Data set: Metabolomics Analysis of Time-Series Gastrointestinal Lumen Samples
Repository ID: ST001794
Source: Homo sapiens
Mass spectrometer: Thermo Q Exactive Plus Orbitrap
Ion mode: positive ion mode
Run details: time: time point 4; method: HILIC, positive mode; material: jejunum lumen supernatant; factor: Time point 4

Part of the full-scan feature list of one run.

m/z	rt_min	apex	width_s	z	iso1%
108.0810	1.26	2.2e5	10	-	-
368.1170	1.27	7.1e5	2	1	18
158.1180	1.27	6.0e5	2	-	-
214.0353	1.27	4.9e5	3	-	-
214.1507	1.27	3.8e5	4	-	-
95.0857	1.27	2.8e5	3	-	-
118.0653	1.27	2.5e6	1	-	-
237.1705	1.27	3.1e5	3	-	-
103.0060	1.27	2.9e5	2	-	-
74.0966	1.28	2.1e6	4	-	-
238.2019	1.28	2.0e6	3	1	11
210.1706	1.28	1.7e6	3	1	10
117.0913	1.28	8.2e5	2	-	-
215.1258	1.28	4.7e5	2	-	-
102.1279	1.29	1.3e6	1	-	-
146.1179	1.29	3.1e5	2	-	-
388.1976	1.29	2.3e5	2	-	-
102.1280	1.29	1.3e6	13	-	-
214.1468	1.29	6.4e5	18	-	-
124.0872	1.29	3.7e5	9	-	-
77.0388	1.30	1.7e6	13	1	7
165.1125	1.30	3.4e5	2	-	-
216.1960	1.30	3.2e5	2	-	-
383.0073	1.31	2.4e5	2	-	-
434.0760	1.31	1.6e6	2	1	18
451.1027	1.31	7.6e5	2	-	-
462.1072	1.31	2.7e5	2	-	-
247.1335	1.32	9.9e5	2	-	-
60.0447	1.32	8.8e5	6	-	-
209.1388	1.32	4.5e5	2	-	-
310.2020	1.32	4.1e5	2	-	-
265.1442	1.32	2.7e5	2	-	-
123.1171	1.33	6.2e5	2	-	-
417.0495	1.33	5.8e5	2	-	-
169.1228	1.33	2.8e5	2	-	-
107.0857	1.33	2.6e5	3	-	-
306.2283	1.34	3.5e5	3	1	10
354.1192	1.36	1.1e6	2	1	15
337.0925	1.36	6.7e5	2	-	-
114.0916	1.36	1.3e6	4	1	6
144.0659	1.36	1.2e6	2	-	-
144.1023	1.37	4.9e5	3	-	-
148.0608	1.38	1.1e6	2	-	-
163.1332	1.38	1.1e6	16	-	-
130.0502	1.38	2.6e5	2	-	-
88.1123	1.39	8.8e5	4	-	-
451.1028	1.39	5.3e5	2	-	-
597.2718	1.39	2.6e5	4	-	-
223.1547	1.39	2.5e5	3	-	-
110.0603	1.40	1.4e6	2	1	14
134.0605	1.40	2.3e5	2	-	-
289.2494	1.41	1.3e6	2	1	17
374.1278	1.41	4.1e5	2	-	-
337.0926	1.42	4.6e5	3	1	16
134.0637	1.42	3.2e5	3	-	-
428.1021	1.43	2.2e5	3	-	-
322.1675	1.43	1.8e6	2	1	14
294.1362	1.43	9.0e5	2	1	13
370.0965	1.43	6.1e5	2	1	25
321.1712	1.43	4.7e5	2	-	-
422.0764	1.43	4.0e5	3	-	-
259.0991	1.43	3.4e5	2	-	-
290.1395	1.43	3.4e5	2	-	-
293.1402	1.43	2.6e5	2	-	-
391.1873	1.44	2.8e5	2	-	-
317.1139	1.44	2.4e5	3	1	14
74.0966	1.46	2.1e6	17	-	-
60.0447	1.46	8.7e5	6	-	-
230.1757	1.46	5.5e5	2	1	19
212.1654	1.46	5.4e5	2	-	-
438.3588	1.46	5.3e5	2	1	42
275.2337	1.46	2.9e5	2	-	-
198.1773	1.46	2.3e5	8	-	-
451.1028	1.47	5.7e5	2	-	-
412.2452	1.47	4.6e5	2	1	23
462.1073	1.47	3.6e5	2	1	31
77.0388	1.48	1.6e6	8	-	-
457.3031	1.48	2.7e5	2	-	-
88.1123	1.49	8.3e5	2	-	-
137.0713	1.49	3.4e5	8	-	-
124.0761	1.49	2.8e5	4	-	-
60.0447	1.49	8.2e5	4	-	-
563.2666	1.49	2.7e5	2	-	-
449.0760	1.50	1.1e6	2	1	20
163.0393	1.50	5.4e5	2	-	-
412.1071	1.50	5.2e5	2	-	-
173.0814	1.50	1.1e6	2	-	-
257.1003	1.50	1.1e6	2	-	-
260.0231	1.50	7.9e5	2	-	-
369.1191	1.50	4.4e5	1	-	-
319.1296	1.50	3.7e5	2	-	-
180.0660	1.50	3.3e5	1	-	-
351.1083	1.50	2.5e5	2	-	-
465.3045	1.51	1.8e6	2	-	-
198.1494	1.51	6.3e5	2	-	-
448.0919	1.51	5.6e5	2	-	-
497.3486	1.51	5.4e5	2	-	-
216.1600	1.51	5.2e5	1	-	-
331.2486	1.51	4.8e5	1	-	-
209.1389	1.51	4.6e5	2	-	-
223.1697	1.51	4.3e5	2	-	-
317.1139	1.51	4.0e5	2	-	-
479.3379	1.51	3.1e5	2	1	39
214.0291	1.51	2.6e5	3	-	-
542.4065	1.51	2.2e5	2	1	31
599.2875	1.52	1.4e6	2	1	43
348.2754	1.52	1.1e6	2	-	-
598.2801	1.52	5.1e5	2	-	-
376.3068	1.52	3.8e5	2	-	-
195.1136	1.52	3.6e5	2	-	-
495.3326	1.52	2.9e5	2	1	32
346.2598	1.52	2.7e5	2	-	-
313.1554	1.52	2.4e5	2	1	29
271.1452	1.52	2.3e5	2	-	-
295.2275	1.52	2.3e5	2	-	-
202.1444	1.52	2.3e5	2	-	-
239.1648	1.52	2.2e5	2	-	-
349.1403	1.53	6.1e5	2	-	-
333.1453	1.53	5.4e5	3	1	19
315.1348	1.53	2.6e5	2	-	-
443.3016	1.53	2.6e5	2	-	-
96.0446	1.54	2.6e6	1	-	-
229.1553	1.54	2.5e6	2	-	-
144.1023	1.54	1.7e6	1	-	-
180.1024	1.54	1.0e6	2	1	10
88.1123	1.54	1.0e6	4	1	7
305.1867	1.54	9.1e5	2	-	-
303.1711	1.54	6.1e5	1	-	-
123.1171	1.54	4.2e5	2	-	-
107.0858	1.54	3.3e5	2	-	-
142.1230	1.54	3.0e5	2	-	-
169.1228	1.54	2.7e5	2	-	-
211.1446	1.54	2.3e5	2	-	-
170.1179	1.54	2.1e6	2	-	-
102.1280	1.54	1.4e6	5	-	-
233.1865	1.54	1.2e6	2	-	-
188.1286	1.54	1.2e6	2	-	-
550.6299	1.54	1.1e6	2	1	41
177.1026	1.54	2.9e5	2	-	-
299.1398	1.55	8.2e5	3	1	16
399.2290	1.55	5.8e5	2	1	27
214.0318	1.55	5.7e5	15	1	14
331.1661	1.55	2.2e5	3	-	-
397.2131	1.56	6.0e5	3	1	32
97.0399	1.58	1.4e6	2	-	-
86.0602	1.58	5.6e5	2	-	-
60.0447	1.58	1.2e6	3	1	5
77.0388	1.59	1.3e6	3	-	-
468.2825	1.59	2.7e5	3	-	-
88.1122	1.59	9.4e5	4	-	-
214.1481	1.61	5.8e5	16	-	-
214.0295	1.61	4.4e5	4	-	-
102.1279	1.63	1.4e6	3	-	-
280.0490	1.63	3.5e5	5	-	-
181.0724	1.64	8.2e5	2	-	-
124.0872	1.64	4.3e5	37	-	-
133.0860	1.64	3.0e5	1	-	-
92.0370	1.65	3.2e5	2	-	-
212.1499	1.65	2.5e6	2	1	9
240.1810	1.65	1.7e6	2	1	9
77.0387	1.66	1.6e6	3	-	-
177.1125	1.66	2.5e5	2	-	-
434.0759	1.66	5.1e5	3	1	18
412.1071	1.67	3.7e5	3	1	20
79.0213	1.67	3.6e5	6	-	-
102.1279	1.68	1.3e6	2	1	9
214.0340	1.68	5.8e5	3	-	-
77.0386	1.68	1.5e6	1	-	-
79.0214	1.69	1.4e6	2	-	-
88.1122	1.69	9.1e5	6	-	-
239.1494	1.71	1.4e6	2	1	11
102.1279	1.71	1.3e6	2	-	-
89.0598	1.71	9.4e5	1	-	-
256.1760	1.71	8.8e5	2	1	12
77.0387	1.71	1.4e6	1	-	-
114.0916	1.71	5.2e5	31	1	5
74.0966	1.72	2.0e6	5	-	-
214.1442	1.72	4.7e5	6	-	-
173.0788	1.72	6.7e5	2	-	-
133.0862	1.72	5.3e5	2	-	-
278.0337	1.72	2.4e5	4	-	-
77.0387	1.72	1.8e6	3	-	-
214.0301	1.73	4.6e5	2	-	-
300.2024	1.74	7.8e5	2	1	13
60.0447	1.74	7.8e5	9	-	-
299.1397	1.74	3.0e5	6	1	28
170.1178	1.74	2.4e5	8	-	-
522.0745	1.75	1.7e6	3	1	27
102.1279	1.75	1.4e6	4	-	-
597.3658	1.75	2.2e5	3	-	-
442.1173	1.75	2.5e5	3	1	14
88.1123	1.77	8.8e5	4	-	-
118.0864	1.77	8.6e5	2	1	9
60.0447	1.77	7.7e5	2	-	-
101.0793	1.77	6.4e5	15	-	-
212.1497	1.77	3.6e5	4	-	-
92.0371	1.78	3.6e5	3	-	-
344.2288	1.79	6.7e5	3	1	18
60.0447	1.80	8.0e5	3	-	-
396.1121	1.81	2.3e6	5	1	18
